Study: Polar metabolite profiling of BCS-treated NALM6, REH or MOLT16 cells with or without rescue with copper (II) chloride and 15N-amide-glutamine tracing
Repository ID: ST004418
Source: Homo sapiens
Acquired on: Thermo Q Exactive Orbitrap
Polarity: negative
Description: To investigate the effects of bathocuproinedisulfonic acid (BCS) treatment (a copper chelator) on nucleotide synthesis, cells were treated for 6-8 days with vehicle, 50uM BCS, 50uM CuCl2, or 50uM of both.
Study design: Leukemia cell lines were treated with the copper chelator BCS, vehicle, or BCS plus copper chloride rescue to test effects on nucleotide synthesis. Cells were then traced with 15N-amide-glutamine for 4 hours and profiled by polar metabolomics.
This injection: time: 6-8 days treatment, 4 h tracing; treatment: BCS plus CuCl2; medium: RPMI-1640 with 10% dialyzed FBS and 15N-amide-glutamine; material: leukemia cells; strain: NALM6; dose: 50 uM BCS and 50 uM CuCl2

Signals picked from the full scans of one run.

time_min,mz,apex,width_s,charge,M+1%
5.41,178.988,1.8e6,6,-,-
5.41,305.979,1.8e6,48,-,-
5.41,244.007,1.8e6,3,-,-
5.41,147.016,1.5e6,6,-,-
5.41,259.967,1.4e6,4,-,-
5.43,138.944,2.6e6,12,-,-
5.43,258.012,2.2e6,3,-,-
5.43,198.015,2.1e6,6,-,-
5.43,130.089,1.2e6,6,-,-
5.45,257.938,2.6e6,13,-,-
5.45,82.996,2.2e6,26,-,-
5.48,235.978,2.9e6,10,-,-
5.48,229.017,2.6e6,20,-,-
5.48,229.999,2.2e6,6,-,-
5.48,200.984,1.7e6,7,-,-
5.48,227.011,1.5e6,12,-,-
5.50,168.047,2.7e6,19,-,-
5.50,215.988,2.6e6,7,-,-
5.50,200.014,2.4e6,31,-,-
5.50,306.845,1.4e6,7,-,-
5.53,153.990,2.6e6,20,-,-
5.53,233.977,2.4e6,7,-,-
5.53,364.992,2.3e6,4,-,-
5.55,202.988,3.1e6,26,-,-
5.55,138.970,2.0e6,13,-,-
5.55,178.988,1.8e6,6,-,-
5.55,259.871,1.3e6,35,-,-
5.58,207.983,2.3e6,28,-,-
5.58,175.983,2.2e6,9,-,-
5.58,108.005,1.6e6,12,-,-
5.58,218.991,1.5e6,7,-,-
5.58,202.015,1.5e6,6,-,-
5.60,139.031,2.3e6,55,-,-
5.60,242.005,2.3e6,4,-,-
5.60,259.964,1.9e6,7,-,-
5.62,261.990,2.3e6,13,-,-
5.65,353.974,2.8e6,10,-,-
5.65,197.007,1.5e6,7,-,-
5.65,154.049,1.1e6,6,-,-
5.67,234.970,3.1e6,33,-,-
5.67,188.985,2.9e6,22,-,-
5.67,306.839,2.0e6,6,-,-
5.67,286.972,2.0e6,7,-,-
5.67,198.987,2.0e6,12,-,-
5.67,246.985,1.7e6,8,-,-
5.67,258.874,1.6e6,22,-,-
5.67,262.978,1.5e6,9,-,-
5.67,230.996,1.3e6,5,-,-
5.67,236.969,8.7e5,8,-,-
5.70,260.969,3.1e6,8,-,-
5.70,148.995,2.8e6,4,-,-
5.70,139.031,2.0e6,10,-,-
5.70,138.970,2.0e6,9,-,-
5.70,154.998,1.9e6,9,-,-
5.70,260.092,1.7e6,10,-,-
5.70,259.095,1.6e6,18,-,-
5.70,233.987,1.0e6,6,-,-
5.70,227.011,9.7e5,6,-,-
5.72,257.959,2.3e6,3,-,-
5.72,364.991,2.5e6,10,-,-
5.72,199.992,1.9e6,9,-,-
5.72,307.129,1.6e6,10,-,-
5.74,394.763,2.4e6,3,-,-
5.77,225.998,2.9e6,6,-,-
5.77,274.001,1.6e6,13,-,-
5.77,263.972,1.3e6,12,-,-
5.77,230.079,1.0e6,9,-,-
5.77,351.011,1.0e6,7,-,-
5.77,257.938,9.1e5,6,-,-
5.77,258.876,8.9e5,7,-,-
5.80,362.993,2.3e6,7,-,-
5.80,206.991,1.8e6,4,-,-
5.80,138.943,1.4e6,6,-,-
5.80,170.993,1.1e6,6,-,-
5.80,105.020,7.5e5,6,-,-
5.81,335.017,1.7e6,7,-,-
5.81,305.979,1.4e6,13,-,-
5.82,89.025,3.1e6,7,-,-
5.82,380.986,2.8e6,6,-,-
5.82,183.001,2.4e6,13,-,-
5.82,286.972,8.4e5,3,-,-
5.84,269.039,1.4e6,6,-,-
5.84,94.981,2.7e6,6,-,-
5.89,335.017,3.2e6,7,-,-
5.89,269.039,2.8e6,4,-,-
5.89,123.016,1.9e6,6,-,-
5.89,137.106,1.7e6,20,-,-
5.89,152.986,1.5e6,4,-,-
5.89,232.987,1.4e6,3,-,-
5.89,201.022,1.3e6,4,-,-
5.89,214.996,1.3e6,4,-,-
5.89,416.947,1.2e6,6,-,-
5.89,230.996,1.1e6,3,-,-
5.89,255.234,9.2e5,4,-,-
5.89,205.983,8.4e5,4,-,-
5.89,153.990,7.5e5,6,-,-
5.89,165.994,6.2e5,6,-,-
5.89,78.906,5.2e5,7,-,-
5.89,123.010,4.8e5,13,-,-
5.89,173.027,4.6e5,9,-,-
5.91,586.993,3.2e6,4,1,16
5.91,301.011,2.9e6,3,-,-
5.91,338.958,2.2e6,6,-,-
5.91,398.957,2.1e6,4,-,-
5.91,594.980,2.0e6,6,-,-
5.91,292.965,1.6e6,6,-,-
5.91,379.978,1.5e6,3,-,-
5.92,228.979,2.7e6,3,-,-
5.92,256.974,2.0e6,3,-,-
5.92,226.009,1.8e6,3,-,-
5.92,189.993,1.8e6,9,-,-
5.92,213.983,1.5e6,6,-,-
5.92,191.021,1.4e6,6,-,-
5.92,108.005,9.4e5,10,-,-
5.92,189.980,5.3e5,7,-,-
5.92,259.873,4.8e5,5,-,-
5.94,261.215,1.7e6,7,-,-
5.97,274.001,2.1e6,6,-,-
5.97,228.997,8.4e5,4,-,-
5.97,243.985,6.0e5,6,-,-
5.97,212.076,4.3e5,9,-,-
5.97,257.935,3.6e5,3,-,-
5.97,157.125,2.6e5,6,-,-
5.99,292.964,2.5e6,6,-,-
5.99,139.024,1.7e6,10,-,-
5.99,165.998,1.7e6,10,-,-
5.99,126.987,6.5e5,7,-,-
5.99,76.748,5.8e5,6,-,-
6.06,492.933,1.4e6,6,-,-
6.06,321.001,1.0e6,6,-,-
6.06,246.006,5.0e5,7,-,-
6.06,112.990,2.5e6,6,-,-
6.06,173.010,2.2e6,6,-,-
6.06,182.996,1.9e6,21,-,-
6.06,197.978,1.7e6,7,-,-
6.06,233.031,1.6e6,4,-,-
6.06,228.997,7.6e5,4,-,-
6.06,283.988,4.9e5,4,-,-
6.08,269.039,3.1e6,4,-,-
6.08,277.996,3.0e6,3,-,-
6.08,321.985,2.5e6,7,-,-
6.08,301.011,2.3e6,7,-,-
6.08,398.956,2.0e6,3,-,-
6.08,379.979,1.6e6,6,-,-
6.08,416.947,1.4e6,3,-,-
6.08,378.970,9.1e5,6,-,-
6.08,422.997,6.4e5,4,-,-
6.08,345.001,4.9e5,7,-,-
6.09,171.016,3.1e6,6,-,-
6.09,228.979,3.1e6,7,-,-
6.09,162.003,2.8e6,6,-,-
6.09,123.016,2.5e6,6,-,-
6.09,256.974,2.4e6,6,-,-
6.09,182.011,2.2e6,7,-,-
6.09,277.975,2.1e6,7,-,-
6.09,226.009,2.1e6,6,-,-
6.09,261.996,2.0e6,3,-,-
6.09,225.998,1.8e6,4,-,-
6.09,641.945,1.8e6,6,-,-
6.09,260.969,1.8e6,4,-,-
6.09,234.970,1.4e6,6,-,-
6.09,123.988,1.3e6,7,-,-
6.09,379.007,1.2e6,4,-,-
6.09,260.094,9.1e5,3,-,-
6.09,241.021,6.1e5,7,-,-
6.09,241.975,5.9e5,6,-,-
6.09,247.978,5.2e5,7,-,-
6.13,258.096,1.2e6,4,-,-
6.14,395.180,2.7e6,3,-,-
6.14,307.004,2.2e6,3,-,-
6.14,395.007,1.5e6,7,-,-
6.14,336.020,1.4e6,3,-,-
6.14,595.982,1.1e6,6,-,-
6.14,310.977,9.0e5,7,-,-
6.14,246.024,7.8e5,13,-,-
6.14,309.993,5.5e5,4,-,-
6.14,246.985,3.5e5,15,-,-
6.16,112.990,2.6e6,6,-,-
6.16,111.010,2.2e6,6,-,-
6.16,272.003,2.1e6,3,-,-
6.18,274.001,3.2e6,3,-,-
6.18,641.945,2.7e6,3,-,-
6.18,625.950,2.6e6,8,1,23
6.18,245.972,2.5e6,4,-,-
6.18,492.933,2.3e6,3,-,-
6.18,395.945,1.6e6,12,-,-
6.18,261.949,1.1e6,3,-,-
6.18,410.960,1.0e6,4,-,-
6.18,422.998,9.6e5,4,-,-
6.18,379.007,9.1e5,4,-,-
6.18,234.985,7.6e5,10,-,-
6.18,279.939,7.5e5,4,-,-
6.18,275.995,2.9e5,7,-,-
6.19,278.984,2.3e6,7,-,-
6.19,277.990,2.2e6,4,-,-
6.19,416.948,1.2e6,10,-,-
6.19,337.013,7.6e5,4,-,-
6.19,241.975,4.9e5,8,-,-
6.19,310.987,4.7e5,8,-,-
6.19,244.008,4.7e5,15,-,-
